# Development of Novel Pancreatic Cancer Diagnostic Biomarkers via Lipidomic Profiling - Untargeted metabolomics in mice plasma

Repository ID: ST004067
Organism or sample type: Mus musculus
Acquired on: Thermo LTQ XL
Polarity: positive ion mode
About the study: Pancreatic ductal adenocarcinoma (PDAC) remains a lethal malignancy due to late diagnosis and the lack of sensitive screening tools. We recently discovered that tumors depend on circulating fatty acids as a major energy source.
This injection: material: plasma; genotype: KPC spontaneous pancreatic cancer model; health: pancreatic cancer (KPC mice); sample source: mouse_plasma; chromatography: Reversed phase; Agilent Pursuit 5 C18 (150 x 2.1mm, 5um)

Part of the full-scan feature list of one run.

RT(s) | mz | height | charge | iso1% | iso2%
140 | 447.290 | 2.1e6 | - | - | -
142 | 145.016 | 1.3e6 | - | - | -
144 | 135.101 | 1.1e6 | - | - | -
147 | 205.074 | 1.1e6 | - | - | -
148 | 325.197 | 4.9e5 | - | - | -
149 | 157.083 | 7.0e5 | - | - | -
149 | 280.161 | 4.6e5 | - | - | -
156 | 461.306 | 1.5e6 | - | - | -
157 | 415.264 | 7.3e5 | - | - | -
157 | 277.178 | 6.1e5 | - | - | -
159 | 274.273 | 1.1e6 | - | - | -
159 | 235.168 | 6.0e5 | - | - | -
163 | 239.199 | 5.4e5 | - | - | -
169 | 288.288 | 6.8e6 | 1 | 19 | -
174 | 259.189 | 9.3e6 | 1 | 15 | -
174 | 281.171 | 6.1e6 | 1 | 13 | -
174 | 185.116 | 7.7e5 | - | - | -
174 | 260.236 | 2.5e6 | - | - | -
176 | 149.023 | 5.1e6 | - | - | -
176 | 301.140 | 7.9e6 | 1 | 17 | -
177 | 279.158 | 7.1e6 | 1 | 17 | -
177 | 205.084 | 1.9e6 | - | - | -
184 | 393.309 | 3.6e7 | 1 | 26 | 3
184 | 415.291 | 4.4e6 | 1 | 24 | -
186 | 290.283 | 8.2e6 | 1 | 22 | -
190 | 352.306 | 4.8e6 | - | - | -
191 | 349.234 | 2.2e6 | - | - | -
191 | 344.278 | 1.7e6 | - | - | -
197 | 199.168 | 3.9e7 | 1 | 13 | -
197 | 287.220 | 2.2e7 | 1 | 18 | -
197 | 304.247 | 1.9e7 | 1 | 18 | -
197 | 111.116 | 1.8e7 | 1 | 10 | -
197 | 69.069 | 2.6e6 | - | - | -
198 | 309.202 | 5.0e7 | 1 | 18 | -
198 | 325.176 | 3.5e6 | - | - | -
207 | 280.161 | 6.4e5 | - | - | -
210 | 157.083 | 7.0e5 | - | - | -
211 | 104.114 | 4.9e5 | - | - | -
211 | 590.486 | 1.0e6 | - | - | -
213 | 297.239 | 4.5e5 | - | - | -
